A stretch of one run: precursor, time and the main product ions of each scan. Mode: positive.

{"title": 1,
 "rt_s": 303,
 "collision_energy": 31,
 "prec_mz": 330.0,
 "x": [251.0,252.9,255.1,258.9,265.1,271.2,273.0,283.1,285.0,297.1,299.2,300.9,311.1,312.2],
 "i": [16,41,17,16,17,25,18,55,27,100,26,19,84,36]}

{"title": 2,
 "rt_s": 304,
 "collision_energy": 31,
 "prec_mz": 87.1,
 "x": [55.1,57.2,69.2],
 "i": [100,11,92]}

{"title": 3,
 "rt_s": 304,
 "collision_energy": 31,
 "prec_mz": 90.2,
 "x": [60.2,61.4,62.0,72.0,73.2],
 "i": [3,30,42,100,8]}

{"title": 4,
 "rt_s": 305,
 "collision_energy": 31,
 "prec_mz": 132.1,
 "x": [86.1,89.0,104.1],
 "i": [100,4,2]}

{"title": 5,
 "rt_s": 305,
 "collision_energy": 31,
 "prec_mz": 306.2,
 "x": [145.0,216.8,288.9],
 "i": [8,6,100]}

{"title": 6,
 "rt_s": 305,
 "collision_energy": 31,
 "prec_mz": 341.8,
 "x": [309.1,310.2,323.2,325.0],
 "i": [4,3,3,100]}

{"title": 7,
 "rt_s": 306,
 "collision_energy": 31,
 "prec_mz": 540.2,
 "x": [322.1,352.5,480.6,493.2,496.2,507.1,507.9,508.8,509.4,511.5,520.1,521.4,522.5,523.2],
 "i": [18,19,24,40,18,46,41,24,22,50,19,100,72,82]}

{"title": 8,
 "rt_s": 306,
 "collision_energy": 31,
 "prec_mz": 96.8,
 "x": [55.1,69.2,69.8,79.1],
 "i": [88,100,5,50]}

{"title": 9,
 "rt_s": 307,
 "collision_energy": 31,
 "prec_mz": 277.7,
 "x": [201.1,216.9,221.2,231.0,233.1,234.3,235.2,241.2,245.0,246.0,246.9,259.1,260.1,262.8],
 "i": [28,15,21,23,14,13,44,16,100,26,17,73,49,14]}

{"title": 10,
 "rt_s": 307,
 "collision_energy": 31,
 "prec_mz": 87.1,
 "x": [55.1,57.2,69.2],
 "i": [100,12,66]}

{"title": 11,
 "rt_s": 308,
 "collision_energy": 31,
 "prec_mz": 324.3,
 "x": [100.1,113.1,221.3,235.2,243.3,244.2,261.3,280.2,286.3,287.3,288.3,305.3,306.3,307.4],
 "i": [33,9,12,6,6,6,7,9,6,22,20,31,100,12]}

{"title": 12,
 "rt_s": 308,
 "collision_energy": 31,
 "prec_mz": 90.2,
 "x": [57.2,61.5,62.1,72.0,73.1],
 "i": [2,29,28,100,3]}

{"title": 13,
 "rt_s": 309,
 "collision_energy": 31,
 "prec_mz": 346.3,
 "x": [242.3,297.1,299.0,301.2,309.1,310.4,311.2,313.0,313.9,315.3,317.1,327.1,328.2,329.0],
 "i": [17,34,15,8,8,7,24,20,18,12,8,34,31,100]}

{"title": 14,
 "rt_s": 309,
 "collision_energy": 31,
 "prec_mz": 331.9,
 "x": [285.1,287.1,297.1,299.1,300.0,303.1,313.2,314.2,315.1],
 "i": [3,3,100,6,4,3,6,6,6]}

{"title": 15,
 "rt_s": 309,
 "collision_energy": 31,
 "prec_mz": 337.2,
 "x": [197.0,222.8,263.1,264.3,281.0,287.2,291.1,304.3,305.0,306.9,318.2,319.2,320.3,337.4],
 "i": [18,8,100,10,8,8,21,18,62,15,17,77,11,19]}

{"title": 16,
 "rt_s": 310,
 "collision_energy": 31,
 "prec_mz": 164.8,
 "x": [118.0,132.0,133.0,134.0],
 "i": [3,30,100,8]}

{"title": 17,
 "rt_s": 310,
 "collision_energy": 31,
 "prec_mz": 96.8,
 "x": [53.2,55.0,67.0,68.0,69.1,79.1],
 "i": [3,68,3,2,100,58]}

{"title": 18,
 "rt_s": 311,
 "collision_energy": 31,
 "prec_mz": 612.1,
 "x": [355.0,356.0,423.2,431.5,565.2,566.3,578.5,579.3,580.3,581.4,592.5,593.3,594.2,595.2],
 "i": [71,100,36,32,97,39,51,60,46,31,63,92,80,62]}

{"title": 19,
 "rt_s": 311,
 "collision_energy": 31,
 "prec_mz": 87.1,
 "x": [55.1,57.2,69.1,87.2],
 "i": [100,11,72,2]}

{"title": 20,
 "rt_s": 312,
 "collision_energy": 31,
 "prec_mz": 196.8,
 "x": [109.2,124.1,137.2,141.1,150.0,153.0,154.1,164.1,165.1,167.0,168.1,169.1,178.1,179.1],
 "i": [13,22,17,13,14,19,22,40,40,34,12,16,45,100]}

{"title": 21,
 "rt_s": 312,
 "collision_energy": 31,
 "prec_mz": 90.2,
 "x": [57.1,58.2,61.8,72.2,73.1,90.0],
 "i": [2,2,58,100,3,4]}

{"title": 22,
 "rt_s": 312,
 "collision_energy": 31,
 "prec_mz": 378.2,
 "x": [144.4,145.1,216.7,288.9,360.9],
 "i": [5,24,16,36,100]}

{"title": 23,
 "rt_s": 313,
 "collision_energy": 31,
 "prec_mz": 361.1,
 "x": [216.4,268.5,299.2,300.1,302.0,316.2,318.2,327.8,329.3,332.1,333.0,342.3,343.2,361.1],
 "i": [26,42,43,29,27,42,30,43,26,24,51,33,48,100]}

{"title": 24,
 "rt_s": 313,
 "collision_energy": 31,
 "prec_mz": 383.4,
 "x": [183.1,235.2,266.5,293.2,308.4,311.2,327.0,336.9,337.7,363.4,364.8,365.8,370.7,383.4],
 "i": [12,12,15,18,12,16,33,37,19,17,98,39,11,100]}

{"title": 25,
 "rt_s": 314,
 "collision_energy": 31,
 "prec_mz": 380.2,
 "x": [144.5,145.1,146.0,216.8,217.7,289.1,290.0,361.9,363.0],
 "i": [3,8,6,6,6,9,19,100,5]}

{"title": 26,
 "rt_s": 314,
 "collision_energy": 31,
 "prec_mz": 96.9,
 "x": [55.2,67.3,69.1,79.1],
 "i": [27,15,100,24]}

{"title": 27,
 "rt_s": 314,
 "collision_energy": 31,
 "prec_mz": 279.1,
 "x": [149.1,204.8,223.0],
 "i": [45,100,2]}

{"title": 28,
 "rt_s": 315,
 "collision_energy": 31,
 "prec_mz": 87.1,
 "x": [55.1,57.1,69.2,87.2],
 "i": [100,10,54,2]}

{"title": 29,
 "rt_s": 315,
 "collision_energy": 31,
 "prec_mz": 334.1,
 "x": [273.2,279.1,287.0,288.0,298.4,299.3,301.0,302.0,303.1,305.2,315.2,316.2,317.2,334.2],
 "i": [19,18,29,27,19,100,47,32,45,28,36,39,34,18]}

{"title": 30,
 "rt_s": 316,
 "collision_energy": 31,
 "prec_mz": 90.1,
 "x": [57.0,58.1,60.7,61.6,62.2,72.0,73.1,90.1],
 "i": [2,4,3,36,13,100,5,4]}

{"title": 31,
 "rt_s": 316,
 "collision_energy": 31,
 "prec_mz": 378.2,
 "x": [144.4,145.0,216.6,288.9,360.9],
 "i": [4,23,16,34,100]}

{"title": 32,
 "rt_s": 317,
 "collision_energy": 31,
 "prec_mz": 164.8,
 "x": [118.0,132.0,133.0,134.0,150.9],
 "i": [2,23,100,6,2]}

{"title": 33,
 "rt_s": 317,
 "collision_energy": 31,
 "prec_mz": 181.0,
 "x": [116.1,132.2,133.2,134.1,135.1,149.1,160.9,162.0,163.1],
 "i": [7,4,65,100,20,5,3,5,9]}

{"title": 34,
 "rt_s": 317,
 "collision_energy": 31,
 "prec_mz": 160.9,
 "x": [114.1,115.1,117.0,118.2,128.1,129.1,132.1,133.1,142.1,143.1],
 "i": [4,3,11,4,13,100,2,6,6,12]}

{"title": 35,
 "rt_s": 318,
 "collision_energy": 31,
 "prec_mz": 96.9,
 "x": [55.1,69.1,79.2],
 "i": [100,82,31]}

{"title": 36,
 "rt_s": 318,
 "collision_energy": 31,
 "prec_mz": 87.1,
 "x": [55.1,57.2,69.2],
 "i": [100,11,56]}

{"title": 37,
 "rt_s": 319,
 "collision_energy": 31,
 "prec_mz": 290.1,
 "x": [182.1,215.0,227.0,228.1,233.1,243.0,244.0,257.1,258.1,259.2,261.1,271.2,272.2,273.1],
 "i": [5,5,5,9,5,8,5,13,7,5,5,19,16,100]}

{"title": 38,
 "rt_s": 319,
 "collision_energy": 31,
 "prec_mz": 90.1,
 "x": [57.1,58.2,60.9,61.8,72.0,73.0],
 "i": [2,4,3,51,100,8]}

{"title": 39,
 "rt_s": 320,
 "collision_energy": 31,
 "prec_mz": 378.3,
 "x": [197.0,265.0,321.3,331.2,332.3,333.2,345.2,346.3,347.2,359.3,360.6,361.2,363.1,378.2],
 "i": [45,45,59,70,39,73,96,51,100,48,80,57,36,83]}

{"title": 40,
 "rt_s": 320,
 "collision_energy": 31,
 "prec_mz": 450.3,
 "x": [144.4,145.1,216.7,288.9,360.9,432.9],
 "i": [3,16,15,39,8,100]}

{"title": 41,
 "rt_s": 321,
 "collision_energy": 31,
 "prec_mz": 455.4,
 "x": [256.7,291.9,312.1,383.5,398.2,418.4,422.4,423.5,436.3,437.2,438.2,441.1,445.8,455.6],
 "i": [12,15,12,30,12,10,27,27,26,100,16,14,21,29]}

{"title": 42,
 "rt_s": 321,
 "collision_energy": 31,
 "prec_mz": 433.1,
 "x": [223.0,355.8,368.5,372.9,389.2,390.6,400.2,401.0,402.4,404.9,414.5,415.4,416.3,423.2],
 "i": [41,43,33,64,86,88,70,100,36,38,63,94,56,33]}

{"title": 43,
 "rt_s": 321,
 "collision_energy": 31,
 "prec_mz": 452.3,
 "x": [145.0,146.0,216.8,217.8,288.4,289.0,289.9,360.9,361.9,433.9,435.1],
 "i": [9,5,6,4,2,10,21,2,6,100,7]}

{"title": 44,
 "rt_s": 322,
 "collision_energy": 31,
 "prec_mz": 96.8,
 "x": [55.2,69.2,79.2],
 "i": [100,23,63]}

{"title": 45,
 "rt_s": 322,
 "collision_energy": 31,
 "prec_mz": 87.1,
 "x": [55.1,57.2,69.2],
 "i": [100,9,49]}

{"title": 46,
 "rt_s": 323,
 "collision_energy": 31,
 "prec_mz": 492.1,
 "x": [381.3,383.6,419.1,421.4,427.1,431.2,458.9,460.4,461.5,473.3,474.2,475.2,482.3,490.6],
 "i": [21,14,16,15,26,21,59,25,21,39,41,100,14,18]}

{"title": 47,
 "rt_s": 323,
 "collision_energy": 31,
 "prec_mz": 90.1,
 "x": [58.2,60.8,61.9,72.1],
 "i": [2,5,51,100]}

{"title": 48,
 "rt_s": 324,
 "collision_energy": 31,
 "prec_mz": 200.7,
 "x": [128.8,143.1,154.0,155.1,156.3,157.1,159.1,168.0,169.0,172.1,173.1,182.3,183.1,184.1],
 "i": [5,22,100,4,4,5,5,16,20,5,3,25,30,3]}

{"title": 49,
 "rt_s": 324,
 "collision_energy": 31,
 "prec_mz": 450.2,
 "x": [144.9,215.7,216.7,288.4,289.1,360.8,433.0],
 "i": [21,2,14,9,27,9,100]}

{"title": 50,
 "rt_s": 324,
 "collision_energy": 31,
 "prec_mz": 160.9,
 "x": [101.1,114.1,115.1,116.2,117.1,118.2,128.0,129.0,132.1,133.1,142.1,143.1,144.1],
 "i": [3,3,4,2,14,4,21,100,4,5,9,17,3]}

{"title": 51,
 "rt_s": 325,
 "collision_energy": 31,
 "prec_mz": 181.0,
 "x": [116.1,132.1,133.2,134.1,135.1,149.0,160.9,162.1,163.1],
 "i": [2,3,58,100,18,5,2,3,6]}

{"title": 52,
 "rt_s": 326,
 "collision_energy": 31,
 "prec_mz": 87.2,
 "x": [55.2,57.2,59.1,69.1,87.1],
 "i": [100,8,2,63,2]}

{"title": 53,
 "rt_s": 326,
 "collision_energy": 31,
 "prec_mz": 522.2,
 "x": [215.7,216.7,288.9,360.3,361.1,432.9,503.6,504.9],
 "i": [3,12,47,4,9,11,2,100]}

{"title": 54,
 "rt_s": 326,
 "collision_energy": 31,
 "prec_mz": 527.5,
 "x": [176.8,273.9,290.1,327.2,344.2,450.8,455.3,456.5,468.2,481.2,482.4,501.5,509.0,527.6],
 "i": [8,11,12,16,12,7,12,14,10,15,13,11,100,26]}

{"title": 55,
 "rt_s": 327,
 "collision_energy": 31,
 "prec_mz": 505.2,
 "x": [289.2,387.6,445.2,446.2,459.3,461.3,470.9,472.1,473.2,474.4,475.8,477.2,487.3,499.1],
 "i": [27,16,21,36,26,16,16,32,100,24,22,76,66,21]}

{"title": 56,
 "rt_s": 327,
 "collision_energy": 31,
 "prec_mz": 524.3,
 "x": [216.7,217.9,289.0,289.9,360.9,362.0,433.0,433.9,505.3,506.1,507.1],
 "i": [7,5,22,23,6,9,4,9,14,100,6]}

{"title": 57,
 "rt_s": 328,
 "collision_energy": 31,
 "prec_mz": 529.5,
 "x": [372.9,387.3,401.2,437.0,455.3,456.7,469.1,482.3,483.0,499.1,510.1,512.7,519.9,529.6],
 "i": [60,21,20,20,33,33,16,25,28,27,100,63,53,70]}

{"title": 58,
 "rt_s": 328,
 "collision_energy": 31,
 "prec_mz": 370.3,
 "x": [135.2,161.1,175.3,189.1,200.8,203.3,215.0,229.3,233.3,243.3,257.2,259.4,273.3,353.2],
 "i": [38,55,32,44,32,44,28,31,44,100,52,52,28,32]}

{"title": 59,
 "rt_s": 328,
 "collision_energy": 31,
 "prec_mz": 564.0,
 "x": [425.3,503.2,505.6,519.1,530.5,531.4,532.3,544.5,545.4,546.3,547.0,554.1,556.6,562.5],
 "i": [9,16,9,9,53,44,23,27,58,20,17,19,10,100]}

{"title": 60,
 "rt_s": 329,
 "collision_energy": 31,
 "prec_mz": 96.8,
 "x": [55.1,68.2,69.1,79.2],
 "i": [100,52,99,28]}

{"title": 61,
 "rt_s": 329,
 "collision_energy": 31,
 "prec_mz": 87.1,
 "x": [55.1,57.2,69.2],
 "i": [100,10,48]}

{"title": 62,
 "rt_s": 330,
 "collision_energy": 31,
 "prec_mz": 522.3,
 "x": [184.1,216.8,288.4,289.0,360.2,360.9,432.1,433.0,504.9],
 "i": [18,11,7,34,3,9,2,9,100]}

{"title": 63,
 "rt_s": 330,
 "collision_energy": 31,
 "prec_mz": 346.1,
 "x": [285.0,311.2,313.0,327.2,329.1],
 "i": [5,26,10,2,100]}

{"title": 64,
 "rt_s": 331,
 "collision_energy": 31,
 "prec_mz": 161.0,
 "x": [117.1,128.2,129.0,133.2,142.3,143.1],
 "i": [6,8,100,2,3,6]}

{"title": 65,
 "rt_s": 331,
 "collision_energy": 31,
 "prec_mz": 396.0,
 "x": [153.2,264.9,269.1,310.2,321.2,323.1,350.9,352.6,363.2,364.2,365.1,377.3,378.3,379.2],
 "i": [43,37,30,27,44,38,45,26,100,34,90,90,30,38]}

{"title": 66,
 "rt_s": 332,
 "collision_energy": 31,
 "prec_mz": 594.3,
 "x": [216.7,288.9,360.2,361.1,432.2,433.0,504.9,576.9],
 "i": [12,62,6,16,5,17,14,100]}

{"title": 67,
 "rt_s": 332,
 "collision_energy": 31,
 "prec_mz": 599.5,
 "x": [289.8,291.4,293.1,297.0,379.6,427.4,434.1,527.6,549.4,569.5,580.6,581.2,582.2,599.4],
 "i": [9,13,10,28,9,11,10,25,18,9,18,100,53,49]}

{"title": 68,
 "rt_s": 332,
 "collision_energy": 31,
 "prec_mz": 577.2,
 "x": [265.4,303.2,516.9,518.2,520.2,521.3,530.0,534.3,544.4,545.4,552.6,558.6,559.6,577.6],
 "i": [17,18,29,17,78,17,42,16,65,43,20,67,100,43]}

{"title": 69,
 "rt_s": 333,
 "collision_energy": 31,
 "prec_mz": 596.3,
 "x": [216.2,216.9,217.8,288.9,290.0,361.0,361.9,432.9,433.9,505.1,505.9,576.9,578.0],
 "i": [2,5,3,33,20,10,9,11,11,3,10,20,100]}

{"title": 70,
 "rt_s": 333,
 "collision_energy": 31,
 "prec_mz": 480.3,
 "x": [339.3,419.2,462.1],
 "i": [82,8,100]}

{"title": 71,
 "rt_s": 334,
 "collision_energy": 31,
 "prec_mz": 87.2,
 "x": [55.1,57.1,69.1,87.2],
 "i": [100,9,48,2]}

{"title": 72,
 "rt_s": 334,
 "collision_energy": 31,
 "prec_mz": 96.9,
 "x": [55.2,69.3,79.2,97.0],
 "i": [100,74,27,47]}

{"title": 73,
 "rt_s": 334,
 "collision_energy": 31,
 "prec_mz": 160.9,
 "x": [114.1,117.0,128.2,129.0,133.2,142.0,143.1,144.1],
 "i": [2,6,11,100,3,4,10,2]}

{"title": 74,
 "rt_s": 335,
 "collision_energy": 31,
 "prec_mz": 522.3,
 "x": [184.0,216.1,216.9,288.3,288.9,360.4,361.1,432.2,433.0,489.4,490.4,503.5,504.4,505.0],
 "i": [5,4,11,7,47,5,11,4,15,11,4,10,32,100]}

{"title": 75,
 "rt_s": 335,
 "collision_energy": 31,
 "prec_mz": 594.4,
 "x": [216.2,217.0,288.9,360.8,432.8,504.0,505.0,561.3,562.4,575.4,577.0],
 "i": [5,5,64,17,23,4,10,10,4,3,100]}

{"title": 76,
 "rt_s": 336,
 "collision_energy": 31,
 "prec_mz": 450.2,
 "x": [144.9,216.6,288.3,289.1,346.3,360.9,417.3,418.4,419.4,431.4,433.0],
 "i": [16,15,6,31,2,6,7,4,3,6,100]}

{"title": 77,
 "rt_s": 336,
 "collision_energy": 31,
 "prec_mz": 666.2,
 "x": [216.6,289.0,360.4,361.0,431.2,432.4,433.1,485.3,504.9,576.8,633.4,634.6,647.4,649.1],
 "i": [13,69,8,16,24,12,22,9,24,9,16,8,9,100]}

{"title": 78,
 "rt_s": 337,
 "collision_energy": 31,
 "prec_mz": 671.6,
 "x": [301.3,303.1,341.9,369.3,370.8,417.3,603.1,617.0,638.3,639.3,640.2,650.4,653.0,654.2],
 "i": [18,71,17,26,14,14,19,13,28,33,16,19,100,19]}

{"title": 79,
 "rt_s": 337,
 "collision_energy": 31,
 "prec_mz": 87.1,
 "x": [55.2,57.1,69.2],
 "i": [100,11,70]}

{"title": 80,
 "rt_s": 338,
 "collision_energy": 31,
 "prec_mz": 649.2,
 "x": [373.4,491.1,575.4,588.0,603.4,607.4,611.9,616.4,617.2,621.6,629.6,631.8,638.1,647.6],
 "i": [9,17,11,11,12,10,8,14,26,9,13,19,11,100]}

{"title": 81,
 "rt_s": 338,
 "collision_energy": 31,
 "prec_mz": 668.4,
 "x": [216.7,217.8,288.9,290.0,360.9,361.9,431.1,432.9,434.0,505.1,505.9,577.1,578.1,650.0],
 "i": [5,3,38,26,11,8,4,12,16,9,16,5,10,100]}

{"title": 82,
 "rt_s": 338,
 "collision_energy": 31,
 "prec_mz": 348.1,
 "x": [166.4,263.2,291.2,297.3,303.3,305.1,315.2,316.2,317.2,321.2,329.3,330.4,331.2,343.2],
 "i": [20,34,29,39,21,31,28,27,27,33,100,29,24,25]}

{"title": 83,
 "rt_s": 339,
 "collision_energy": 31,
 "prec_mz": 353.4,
 "x": [158.0,172.1,173.2,194.1,208.1,209.1,244.0,245.0,309.3,311.1,320.5,321.3,334.4,335.3],
 "i": [12,93,81,24,26,100,36,25,4,4,5,10,5,13]}

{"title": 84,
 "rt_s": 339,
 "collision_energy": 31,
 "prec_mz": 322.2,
 "x": [135.2,149.1,161.2,167.0,177.2,191.2,207.2,217.2,221.3,223.2,235.2,269.2,287.3,305.3],
 "i": [4,4,4,4,3,4,6,3,9,3,5,11,14,100]}

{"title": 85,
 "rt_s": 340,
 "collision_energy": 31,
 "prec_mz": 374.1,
 "x": [281.2,285.3,313.2,314.3,316.2,327.3,331.3,341.1,343.1,344.9,355.3,356.3,357.2,358.1],
 "i": [42,25,41,22,23,26,29,93,64,39,70,21,100,27]}

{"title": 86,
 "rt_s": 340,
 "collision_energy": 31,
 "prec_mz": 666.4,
 "x": [216.5,289.0,360.0,360.9,431.8,432.8,504.5,505.2,577.1,633.5,635.5,647.4,648.6,649.3],
 "i": [14,92,6,39,8,40,23,17,11,7,6,8,41,100]}

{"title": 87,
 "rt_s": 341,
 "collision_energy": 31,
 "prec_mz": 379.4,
 "x": [145.0,216.8,288.9,289.9,303.3,319.3,329.3,333.1,346.2,347.3,348.0,360.9,362.0,367.2],
 "i": [17,16,32,7,3,4,3,3,17,9,3,100,14,3]}

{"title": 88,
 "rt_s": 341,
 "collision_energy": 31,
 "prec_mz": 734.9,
 "x": [347.4,349.4,589.3,632.5,645.4,673.8,675.4,687.6,701.5,702.4,703.4,715.5,716.4,717.6],
 "i": [40,46,55,38,37,40,43,100,85,40,74,90,54,48]}

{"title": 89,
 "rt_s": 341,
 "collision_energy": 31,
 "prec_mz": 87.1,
 "x": [55.1,57.1,69.1],
 "i": [100,8,66]}

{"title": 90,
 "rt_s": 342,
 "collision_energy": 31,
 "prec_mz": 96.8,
 "x": [55.1,69.2,70.1,79.2],
 "i": [100,42,8,91]}

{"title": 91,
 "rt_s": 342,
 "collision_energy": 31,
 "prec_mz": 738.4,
 "x": [288.4,289.1,360.9,432.0,432.9,504.9,576.4,577.0,648.4,649.1,705.4,718.9,720.2,721.1],
 "i": [31,82,40,11,44,41,8,18,8,11,5,5,17,100]}

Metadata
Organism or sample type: Rattus norvegicus
Acquired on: Thermo Q Exactive Orbitrap
Study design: Study of cerebral metabolite pools in rat brain after acute cocaine injection and after withdrawal following repeated cocaine, compared with controls.
Material: brain tissue
Method: positive mode, reversed phase C18-PFP
Sample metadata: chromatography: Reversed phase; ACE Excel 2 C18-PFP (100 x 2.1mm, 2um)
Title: Cocaine administration and withdrawal
